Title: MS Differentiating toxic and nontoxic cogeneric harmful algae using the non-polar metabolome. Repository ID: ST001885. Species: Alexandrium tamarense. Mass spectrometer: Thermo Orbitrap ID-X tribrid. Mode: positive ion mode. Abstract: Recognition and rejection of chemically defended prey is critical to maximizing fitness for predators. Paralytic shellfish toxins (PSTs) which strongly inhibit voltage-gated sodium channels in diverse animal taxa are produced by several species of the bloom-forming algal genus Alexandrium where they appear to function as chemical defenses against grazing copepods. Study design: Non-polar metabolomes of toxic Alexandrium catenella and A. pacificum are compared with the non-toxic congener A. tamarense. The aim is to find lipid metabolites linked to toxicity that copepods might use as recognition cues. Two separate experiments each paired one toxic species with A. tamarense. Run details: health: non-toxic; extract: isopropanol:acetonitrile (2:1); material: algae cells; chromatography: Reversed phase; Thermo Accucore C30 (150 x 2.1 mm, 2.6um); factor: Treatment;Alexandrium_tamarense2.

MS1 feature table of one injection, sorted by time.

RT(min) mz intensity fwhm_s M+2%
3.19 906.538 8.7e5 4 -
3.19 540.499 7.7e5 4 -
3.19 640.588 7.7e5 4 -
3.20 664.536 2.7e6 3 19
3.20 582.546 2.7e6 6 -
3.20 624.483 2.2e6 5 -
3.20 638.499 1.5e6 4 -
3.20 568.530 1.4e6 5 -
3.20 812.604 1.3e6 6 -
3.20 620.489 1.1e6 7 -
3.20 622.504 1.1e6 5 -
3.20 680.619 9.5e5 4 -
3.20 652.588 9.1e5 6 -
3.20 652.624 8.4e5 5 -
3.20 797.556 8.2e5 4 85
3.20 638.608 7.3e5 15 -
3.21 814.583 3.3e6 3 -
3.21 818.578 2.1e6 3 -
3.21 770.557 1.5e6 8 -
3.21 611.467 1.4e6 3 -
3.21 738.516 1.2e6 3 -
3.21 976.664 9.1e5 4 -
3.21 955.618 7.3e5 4 -
3.22 1116.668 7.9e5 4 -
3.23 728.567 4.0e6 4 -
3.23 954.615 1.3e6 5 -
3.23 1021.592 1.1e6 3 -
3.23 642.473 1.0e6 4 -
3.24 894.585 5.2e6 4 20
3.24 1744.200 4.8e6 3 90
3.24 856.558 1.7e6 3 -
3.24 594.473 7.6e5 14 -
3.26 904.599 1.1e6 4 -
3.26 838.619 9.3e5 4 -
3.26 784.557 7.8e5 3 -
3.27 788.604 2.6e6 4 -
3.28 674.520 4.2e6 4 -
3.28 1645.172 3.4e6 2 -
3.28 1644.169 2.1e6 3 -
3.28 858.540 1.7e6 4 -
3.28 810.528 1.2e6 4 -
3.28 173.448 1.2e6 4 -
3.28 868.673 1.0e6 4 -
3.29 297.279 1.6e6 4 -
3.29 392.288 7.9e5 6 -
3.30 612.462 4.7e6 3 -
3.30 1544.137 3.4e6 3 51
3.30 746.557 1.7e6 5 -
3.31 1425.007 3.1e6 3 49
3.31 620.510 2.1e6 3 -
3.31 173.449 1.4e6 7 -
3.31 808.524 1.3e6 3 -
3.31 653.441 1.2e6 4 -
3.31 1400.983 8.2e5 3 -
3.32 589.425 2.9e6 3 -
3.32 698.499 1.7e6 4 -
3.32 465.514 1.7e6 7 -
3.32 845.518 1.4e6 4 -
3.32 1401.986 1.2e6 4 -
3.32 495.441 1.1e6 5 -
3.32 754.562 8.6e5 4 -
3.33 607.436 4.6e6 4 11
3.33 333.242 2.5e6 3 -
3.33 716.567 4.2e6 4 -
3.33 740.546 2.5e6 4 9
3.33 600.462 1.8e6 3 -
3.33 636.462 1.8e6 4 -
3.33 574.447 1.5e6 4 -
3.33 1235.846 1.2e6 3 61
3.33 796.561 9.1e5 6 -
3.34 740.531 3.1e6 4 7
3.34 736.513 2.8e6 4 16
3.34 640.515 2.2e6 6 -
3.34 804.599 1.6e6 3 -
3.34 816.598 1.2e6 3 -
3.34 547.472 8.5e5 4 -
3.34 823.568 8.1e5 4 -
3.34 664.515 7.5e5 4 -
3.34 570.546 7.4e5 4 -
3.34 570.452 7.2e5 4 -
3.35 684.541 1.9e6 4 -
3.35 762.531 1.3e6 5 -
3.36 447.347 3.6e6 10 -
3.36 492.405 2.1e6 4 -
3.36 824.646 2.0e6 3 -
3.36 821.518 1.3e6 3 -
3.36 534.452 1.2e6 4 -
3.36 738.531 1.1e6 3 -
3.36 928.599 9.0e5 4 -
3.36 469.329 7.9e5 7 -
3.36 668.546 7.7e5 5 -
3.37 712.572 1.4e6 5 -
3.37 814.583 1.2e6 4 -
3.37 624.520 9.0e5 8 -
3.38 590.445 2.7e6 3 -
3.38 754.619 1.2e6 6 -
3.38 836.604 8.0e5 4 -
3.38 768.635 7.4e5 5 -
3.40 865.579 1.5e6 5 -
3.40 787.693 1.1e6 7 -
